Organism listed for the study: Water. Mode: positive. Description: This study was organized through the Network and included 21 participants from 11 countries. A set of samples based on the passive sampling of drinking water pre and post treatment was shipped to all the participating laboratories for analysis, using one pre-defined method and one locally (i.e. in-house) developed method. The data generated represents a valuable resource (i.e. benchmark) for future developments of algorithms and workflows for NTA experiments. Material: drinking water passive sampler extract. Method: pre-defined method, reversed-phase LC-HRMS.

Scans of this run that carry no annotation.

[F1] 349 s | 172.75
mass	abundance [%]
140.0718	100
112.0771	27
85.0662	8
111.0718	7
70.0470	6
109.0556	6
124.0440	6
137.0726	6
154.1070	6
137.0693	5
141.0755	5
138.0786	4
124.0768	4
110.0400	4

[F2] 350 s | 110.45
mass	abundance [%]
58.0642	100
59.0719	24
65.0373	4
93.0432	4
55.0524	3
77.0382	2
77.0358	2

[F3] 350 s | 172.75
mass	abundance [%]
140.0718	100
112.0757	23
85.0662	8
111.0733	6
70.0481	5
111.0703	5
70.0458	5
137.0693	5
124.0471	5
137.0726	5
109.0571	4
154.1053	4
138.0803	4
141.0755	4

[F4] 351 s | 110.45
mass	abundance [%]
58.0642	100
59.0719	23
65.0362	6
93.0432	3
77.0370	2

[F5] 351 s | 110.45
mass	abundance [%]
58.0642	100
59.0719	26
65.0373	4
93.0446	4
93.0419	3
77.0346	2
86.0961	2
66.0340	2
55.0525	2
66.0317	2

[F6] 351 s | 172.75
mass	abundance [%]
140.0719	100
112.0772	26
85.0649	7
111.0719	6
70.0482	6
137.0727	5
124.0441	5
154.1054	4
109.0557	4
141.0756	4
138.0787	4
165.0669	3
124.0769	3
110.0607	3

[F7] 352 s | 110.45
mass	abundance [%]
58.0642	100
59.0708	28
93.0432	5
65.0373	5
65.0396	3
55.0514	3
77.0358	3
56.0464	2
55.0535	2
69.0437	2
70.0634	2

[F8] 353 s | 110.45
mass	abundance [%]
58.0642	100
59.0730	24
93.0418	5
65.0362	4
65.0385	3
77.0358	3
69.0426	2

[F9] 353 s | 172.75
mass	abundance [%]
140.0719	100
112.0772	26
85.0662	7
70.0470	6
111.0718	6
124.0456	5
137.0726	4
154.1071	4
109.0571	4
141.0755	3
165.0668	3
138.0787	3
124.0769	3
68.0315	2

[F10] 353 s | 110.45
mass	abundance [%]
58.0642	100
59.0708	24
59.0730	19
65.0373	4
93.0432	4
77.0370	3
55.0524	2
77.0395	2

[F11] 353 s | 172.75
mass	abundance [%]
140.0719	100
112.0772	25
85.0662	7
111.0718	7
137.0726	5
124.0456	5
154.1071	5
70.0470	5
109.0571	4
124.0487	4
165.0686	3
138.0770	3
141.0755	3
138.0803	3

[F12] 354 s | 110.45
mass	abundance [%]
58.0642	100
59.0708	24
65.0373	6
77.0370	4
55.0524	3
93.0432	2
70.0623	2
93.0459	2

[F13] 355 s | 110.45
mass	abundance [%]
58.0642	100
59.0719	28
65.0362	6
93.0419	4
65.0385	3
79.0510	3
77.0371	2

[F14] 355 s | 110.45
mass	abundance [%]
58.0642	100
59.0719	25
65.0374	5
55.0535	3
93.0419	3
66.0329	2
77.0383	2

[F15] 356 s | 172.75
mass	abundance [%]
140.0720	100
112.0772	30
85.0662	7
111.0704	6
70.0470	6
154.1071	5
137.0727	5
124.0441	5
109.0586	4
138.0787	4
124.0754	4
165.0687	3
141.0756	3
68.0304	3

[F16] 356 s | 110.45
mass	abundance [%]
58.0641	100
59.0718	30
65.0361	5
93.0431	3
55.0524	3
77.0369	2
66.0339	2

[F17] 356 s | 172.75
mass	abundance [%]
140.0717	100
112.0771	27
85.0661	8
111.0717	6
124.0439	6
70.0469	6
137.0725	5
70.0493	5
109.0555	4
154.1051	4
124.0470	4
138.0802	4
165.0648	3
124.0767	3

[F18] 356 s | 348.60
mass	abundance [%]
256.0630	100
210.0699	41
337.1339	41
327.0776	30
337.1261	28
327.0827	24
73.0474	24
257.0636	24
326.9684	22
213.0223	21
337.1416	21
326.9583	21
326.9633	20
210.0760	19

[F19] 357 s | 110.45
mass	abundance [%]
58.0641	100
59.0718	28
65.0372	6
65.0395	4
93.0417	4
93.0444	2
55.0545	2
77.0369	2
70.0657	2
66.0316	2
55.0513	2

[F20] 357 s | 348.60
mass	abundance [%]
256.0607	100
337.1339	42
327.0750	40
337.1235	31
210.0719	30
213.0182	27
257.0659	26
327.9719	20
212.0359	15
339.1396	14
164.9188	14
150.0508	14
203.0530	13
258.0594	13

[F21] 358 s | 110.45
mass	abundance [%]
58.0642	100
59.0719	21
65.0373	5
93.0431	2
77.0394	2

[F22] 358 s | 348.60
mass	abundance [%]
256.0631	100
337.1340	43
337.1288	37
210.0721	26
337.1417	18
213.0245	18
164.9189	15
257.0727	15
327.0828	15
210.0680	14
256.0766	14
257.0637	14
326.9635	14
326.9762	13

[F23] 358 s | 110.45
mass	abundance [%]
58.0642	100
59.0719	28
65.0361	5
65.0384	4
93.0445	3
93.0418	3
77.0357	3
66.0328	2

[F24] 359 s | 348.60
mass	abundance [%]
256.0631	100
337.1340	49
210.0700	25
213.0224	17
203.0511	16
212.0319	16
327.0727	15
150.0509	15
326.9635	14
257.0705	13
345.1353	13
339.1526	12
258.0618	12
346.1557	12

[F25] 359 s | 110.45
mass	abundance [%]
58.0641	100
59.0718	22
65.0373	5
93.0431	4
65.0395	3
77.0370	2
55.0534	2

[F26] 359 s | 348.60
mass	abundance [%]
256.0630	100
210.0740	27
337.1365	26
213.0224	20
327.0751	18
257.0614	18
212.0380	13
326.9660	13
203.0571	11
277.1186	11
345.1430	10
339.1448	10
203.0471	9
333.1326	9

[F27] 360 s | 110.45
mass	abundance [%]
58.0641	100
59.0718	24
65.0361	3
93.0431	3
93.0404	3
66.0328	2
77.0394	2
51.0210	2
55.0534	2

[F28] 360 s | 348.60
mass	abundance [%]
256.0608	100
337.1313	49
203.0551	29
213.0244	27
210.0700	26
256.0743	23
213.0183	23
337.1236	23
337.1417	20
212.0339	20
73.0450	20
212.0380	19
327.0777	18
327.0828	17

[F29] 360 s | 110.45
mass	abundance [%]
58.0642	100
59.0719	26
65.0384	5
93.0432	3
77.0382	2
77.0358	2
55.0524	2

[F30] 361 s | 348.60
mass	abundance [%]
256.0632	100
337.1393	29
337.1289	27
256.0744	26
337.1341	26
327.0779	22
257.0638	22
213.0225	21
213.0143	19
337.1212	18
257.0683	17
345.1458	16
345.1510	15
212.0361	14

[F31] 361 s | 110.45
mass	abundance [%]
58.0642	100
59.0719	21
65.0362	4
65.0384	4
93.0432	4
77.0382	3
67.0520	3
55.0535	3
51.0230	2

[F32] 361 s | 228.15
mass	abundance [%]
93.0675	100
77.0370	78
91.0512	73
91.0553	72
77.0395	61
83.0468	58
93.0716	56
79.0522	55
165.0541	49
58.0631	49
107.0463	44
155.0722	44
55.0524	43
155.0687	42

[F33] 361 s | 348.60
mass	abundance [%]
256.0632	100
337.1367	27
210.0721	22
213.0163	18
326.9611	18
327.0829	17
257.0660	14
212.0340	13
150.0475	12
327.0677	12
333.1379	12
203.0552	11
73.0438	11
121.0989	9

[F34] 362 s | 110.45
mass	abundance [%]
58.0641	100
59.0718	19
65.0373	4
65.0395	4
65.0350	3
93.0445	3
77.0382	3
86.0933	2
62.9285	2
77.0357	2

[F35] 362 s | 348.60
mass	abundance [%]
256.0630	100
213.0203	31
337.1364	27
337.1287	25
203.0530	24
327.0725	24
210.0720	22
326.9710	22
212.0339	21
256.0787	20
326.9558	20
339.1396	18
335.1521	17
213.0244	17

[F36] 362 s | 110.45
mass	abundance [%]
58.0641	100
59.0718	24
65.0373	4
93.0417	2
77.0394	2
77.0369	2
70.0634	2

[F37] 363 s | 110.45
mass	abundance [%]
58.0641	100
59.0708	20
65.0373	5
77.0357	3
93.0404	3
93.0418	3
93.0458	3

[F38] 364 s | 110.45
mass	abundance [%]
58.0641	100
59.0719	24
65.0361	5
93.0431	3
70.0646	3
77.0345	3
77.0394	2
70.0622	2

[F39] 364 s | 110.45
mass	abundance [%]
58.0641	100
59.0719	31
93.0445	5
93.0418	4
65.0361	4
65.0384	4
62.9274	3
77.0370	3

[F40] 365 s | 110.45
mass	abundance [%]
58.0641	100
59.0719	30
65.0373	6
93.0431	4
62.9274	3
77.0370	2

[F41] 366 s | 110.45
mass	abundance [%]
58.0641	100
59.0719	24
65.0373	6
93.0431	5
65.0350	4
62.9285	3
77.0370	3
62.9263	2

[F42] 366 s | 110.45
mass	abundance [%]
58.0641	100
59.0719	26
65.0384	5
65.0361	4
77.0370	3
93.0431	3
93.0458	3
62.9263	2
62.9297	2

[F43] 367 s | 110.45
mass	abundance [%]
58.0641	100
59.0719	21
65.0373	5
59.0675	4
65.0350	4
93.0418	3
62.9285	3
77.0370	2
66.0339	2

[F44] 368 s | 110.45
mass	abundance [%]
58.0641	100
59.0719	26
65.0373	5
93.0431	4
62.9285	3
55.0524	2
77.0394	2
62.9263	2
56.0485	2

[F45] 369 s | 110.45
mass	abundance [%]
58.0641	100
59.0718	20
65.0372	5
93.0445	3
77.0394	3
62.9274	3
93.0417	3
51.0210	2
77.0369	2

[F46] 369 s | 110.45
mass	abundance [%]
58.0641	100
59.0718	21
65.0372	6
93.0431	4
62.9274	3
77.0369	3
55.0524	2

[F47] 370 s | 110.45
mass	abundance [%]
58.0641	100
59.0718	33
65.0373	6
62.9274	4
93.0431	3
77.0357	2
55.0524	2
66.0316	2

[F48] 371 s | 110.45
mass	abundance [%]
58.0641	100
59.0718	25
65.0384	4
62.9274	3
93.0418	3
77.0370	3

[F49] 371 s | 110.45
mass	abundance [%]
58.0641	100
59.0719	26
65.0373	5
65.0350	5
62.9263	3
93.0418	3
93.0445	3
66.0316	2
70.0634	2

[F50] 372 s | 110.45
mass	abundance [%]
58.0641	100
59.0719	23
65.0373	6
93.0418	4
62.9285	3
93.0458	2
77.0407	2
77.0382	2
55.0534	2
70.0634	2

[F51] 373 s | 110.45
mass	abundance [%]
58.0641	100
59.0719	23
65.0361	5
62.9263	4
62.9285	4
65.0395	3
93.0431	3
55.0534	2
77.0370	2

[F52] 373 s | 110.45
mass	abundance [%]
58.0641	100
59.0719	23
65.0373	4
93.0431	4
62.9285	4
62.9263	4
77.0370	3
93.0404	3
70.0634	2
77.0345	2
66.0339	2

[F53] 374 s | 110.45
mass	abundance [%]
58.0641	100
59.0718	18
62.9274	5
65.0384	5
93.0431	4
77.0382	2
66.0327	2
86.0946	2
62.9307	2

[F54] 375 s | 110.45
mass	abundance [%]
58.0641	100
59.0718	25
65.0361	4
65.0384	4
93.0417	4
62.9296	3
62.9263	3
77.0382	2
55.0513	2
93.0485	2
55.0534	2
66.0327	2
70.0634	2

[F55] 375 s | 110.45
mass	abundance [%]
58.0642	100
59.0729	25
59.0708	24
62.9274	7
65.0373	5
93.0445	4
65.0350	4
77.0345	3
77.0370	3
66.0351	3
55.0534	2
66.0305	2

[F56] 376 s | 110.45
mass	abundance [%]
58.0642	100
59.0719	32
62.9286	6
93.0418	5
65.0384	5
93.0445	4
77.0382	4
86.0947	2
77.0357	2
79.0535	2
70.0634	2

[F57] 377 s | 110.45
mass	abundance [%]
58.0641	100
59.0719	22
65.0373	6
62.9263	5
62.9285	4
93.0431	4
77.0357	4
77.0382	3
62.9308	3
79.0534	2
55.0534	2

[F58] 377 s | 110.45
mass	abundance [%]
58.0641	100
59.0719	28
62.9274	6
65.0373	5
93.0418	4
77.0394	3
86.0947	2
55.0524	2
77.0357	2
64.9252	2

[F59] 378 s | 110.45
mass	abundance [%]
58.0641	100
59.0729	23
62.9274	5
65.0372	5
93.0458	4
93.0431	4
70.0634	2
77.0382	2

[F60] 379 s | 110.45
mass	abundance [%]
58.0641	100
59.0718	22
62.9274	6
93.0431	5
65.0350	4
65.0372	4
77.0382	2
77.0345	2

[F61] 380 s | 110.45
mass	abundance [%]
58.0641	100
59.0718	23
62.9263	6
65.0384	5
62.9297	4
93.0418	4
65.0339	3
77.0357	3
66.0328	2
77.0407	2

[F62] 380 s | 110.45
mass	abundance [%]
58.0641	100
59.0718	22
62.9263	6
65.0373	5
93.0418	4
65.0350	3
77.0370	3
55.0524	2
99.0867	2
86.0973	2

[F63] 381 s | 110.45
mass	abundance [%]
58.0642	100
59.0708	22
62.9274	9
93.0418	5
65.0361	5
93.0445	4
55.0545	3
86.0947	3
99.0868	3
77.0370	3
77.0345	3
64.9252	2
67.0531	2
66.0316	2

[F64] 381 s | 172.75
mass	abundance [%]
107.0477	100
135.0421	88
70.0646	77
107.0506	54
55.0534	49
88.0754	42
132.1007	40
77.0370	36
135.0894	34
58.0631	33
132.1055	31
150.1111	28
91.0512	27
118.0869	27

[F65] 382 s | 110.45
mass	abundance [%]
58.0642	100
59.0719	24
62.9263	7
62.9286	6
65.0384	4
93.0445	3
99.0854	3
86.0960	3
77.0370	2
98.0776	2
66.0316	2
55.0524	2

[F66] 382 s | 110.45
mass	abundance [%]
58.0641	100
59.0719	26
65.0373	8
62.9274	6
93.0445	4
99.0854	4
99.0881	3
70.0634	2
77.0370	2
79.0534	2
64.9252	2
56.0485	2
83.0570	2

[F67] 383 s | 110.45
mass	abundance [%]
58.0641	100
59.0719	22
62.9285	7
65.0373	5
59.0675	5
99.0867	5
93.0445	4
77.0382	3
77.0357	3
66.0339	2
91.0525	2
70.0646	2

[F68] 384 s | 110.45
mass	abundance [%]
58.0641	100
59.0708	25
62.9274	8
99.0853	6
65.0373	5
99.0881	5
93.0431	4
64.9275	3
55.0534	2
77.0357	2
70.0646	2
66.0339	2
86.0946	2
64.9252	2

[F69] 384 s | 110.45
mass	abundance [%]
58.0641	100
59.0718	25
62.9274	7
65.0373	6
99.0881	6
99.0839	5
93.0431	4
65.0350	4
98.0790	3
77.0369	3
56.0474	3
66.0316	2
55.0534	2
82.0494	2

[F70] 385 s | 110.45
mass	abundance [%]
58.0641	100
59.0708	23
62.9274	9
99.0867	6
65.0372	6
93.0445	4
93.0417	4
98.0790	3
77.0382	3
66.0316	3
86.0946	3
55.0534	3
66.0339	3
97.0723	2

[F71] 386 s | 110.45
mass	abundance [%]
58.0641	100
59.0718	22
59.0686	7
62.9274	7
65.0384	5
65.0361	4
93.0417	4
99.0839	4
99.0867	4
77.0357	3
93.0445	2

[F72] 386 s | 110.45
mass	abundance [%]
58.0641	100
59.0718	25
62.9274	11
99.0853	7
93.0418	6
93.0445	6
65.0350	4
65.0373	4
56.0463	3
83.0545	3
77.0370	2
98.0776	2
66.0328	2
64.9241	2

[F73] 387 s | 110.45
mass	abundance [%]
58.0641	100
59.0718	26
62.9274	10
99.0839	5
93.0431	5
65.0373	5
93.0458	4
55.0545	3
99.0881	3
77.0370	3
70.0646	3
64.9264	3
55.0524	2
86.0947	2

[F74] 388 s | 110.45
mass	abundance [%]
58.0641	100
59.0708	23
62.9274	9
65.0373	5
65.0395	5
93.0431	4
59.0665	3
93.0404	3
55.0524	3
64.9252	3
99.0839	3
66.0328	3
77.0370	2
77.0345	2

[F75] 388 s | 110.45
mass	abundance [%]
58.0641	100
59.0708	22
62.9274	9
65.0373	7
93.0431	4
77.0370	3
99.0853	3
64.9252	3
66.0316	2
86.0960	2
51.0230	2

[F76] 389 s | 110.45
mass	abundance [%]
58.0642	100
59.0719	22
62.9274	8
65.0361	5
93.0431	4
93.0459	3
51.0230	3
77.0395	3
77.0370	3
64.9252	3
77.0345	2
55.0534	2
99.0840	2

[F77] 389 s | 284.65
mass	abundance [%]
201.0457	100
131.0830	57
250.9603	56
266.9982	51
282.2129	51
282.2153	51
282.2177	51
149.0192	41
150.0217	41
189.0969	41
201.0358	41
250.9692	41
266.9913	41
279.0828	41

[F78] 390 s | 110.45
mass	abundance [%]
58.0642	100
59.0719	27
62.9274	11
65.0373	7
93.0431	6
77.0382	5
64.9252	3
86.0947	3
66.0316	3
77.0407	2
55.0524	2
55.0545	2
56.0474	2

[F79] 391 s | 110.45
mass	abundance [%]
58.0641	100
59.0708	26
62.9274	11
62.9308	6
65.0373	5
77.0370	5
93.0445	4
77.0394	3
86.0947	3
64.9264	3
55.0534	3
56.0485	2
86.0973	2

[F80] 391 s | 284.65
mass	abundance [%]
282.2199	100
201.0417	77
201.0497	74
250.9692	73
279.0898	72
266.9981	69
119.0820	67
124.0721	67
279.1601	67
120.0814	54
164.9152	54
266.9890	54
274.1378	54
277.1887	54

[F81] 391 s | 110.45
mass	abundance [%]
58.0641	100
59.0719	28
62.9274	14
65.0361	8
93.0431	5
77.0382	5
77.0357	4
93.0404	4
64.9252	4
55.0534	3
66.0305	3
51.0210	2
99.0867	2
67.0531	2

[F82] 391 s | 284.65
mass	abundance [%]
134.0943	100
201.0397	85
164.9134	75
134.0911	74
201.0457	74
201.0497	74
279.0898	74
282.2223	74
282.2246	74
149.0226	60
155.0879	60
161.0941	60
164.9242	60
171.1162	60

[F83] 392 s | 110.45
mass	abundance [%]
58.0642	100
59.0719	20
62.9275	14
65.0362	6
93.0432	5
64.9264	5
77.0370	4
65.0396	4
93.0459	4
55.0524	3
103.9535	3
77.0333	3
66.0328	3
86.0934	2

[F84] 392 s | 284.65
mass	abundance [%]
279.0923	100
134.0944	90
250.9582	87
201.0438	85
201.0398	84
282.2248	75
201.0478	74
133.0609	60
147.0772	60
149.0244	60
176.0713	60
177.0917	60
250.9627	60
250.9649	60

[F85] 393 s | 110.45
mass	abundance [%]
58.0642	100
59.0719	21
62.9275	14
65.0362	6
65.0384	5
93.0432	5
77.0358	4
64.9253	4
79.0522	3
66.0328	2
55.0524	2
55.0545	2
56.0485	2

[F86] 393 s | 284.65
mass	abundance [%]
201.0438	100
250.9671	96
279.0876	90
119.0821	72
133.0981	72
267.0006	72
201.0518	71
250.9760	71
279.0946	71
279.0993	71
279.1157	71
279.1204	71
280.1087	71
281.0940	71

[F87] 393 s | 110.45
mass	abundance [%]
58.0642	100
59.0719	22
62.9275	12
65.0384	7
64.9264	5
93.0432	4
77.0370	4
93.0405	4
77.0345	3
66.0317	3
55.0535	3
66.0339	2
64.9230	2
86.0921	2

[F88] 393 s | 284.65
mass	abundance [%]
282.2201	100
201.0418	89
201.0478	80
164.9225	72
279.0946	69
250.9671	63
267.0005	61
57.0333	59
105.0672	59
119.0821	59
131.0814	59
134.0960	59
278.0988	59
201.0518	59

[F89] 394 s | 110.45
mass	abundance [%]
58.0642	100
59.0719	20
62.9275	14
65.0362	6
93.0432	4
77.0370	3
64.9287	3
64.9253	3
86.0947	3
79.0522	3
66.0328	2
103.9549	2

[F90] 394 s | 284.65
mass	abundance [%]
279.0899	100
282.2201	93
266.9937	92
201.0418	84
279.0946	83
164.9207	81
282.2271	80
282.2319	78
250.9649	77
164.9153	76
191.0749	76
134.0944	75
201.0458	75
250.9693	75

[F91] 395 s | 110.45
mass	abundance [%]
58.0641	100
59.0719	26
62.9274	15
65.0373	6
77.0370	4
64.9264	4
93.0445	4
65.0395	4
55.0524	3
66.0328	3
79.0509	2
86.0947	2
93.0472	2
55.0545	2
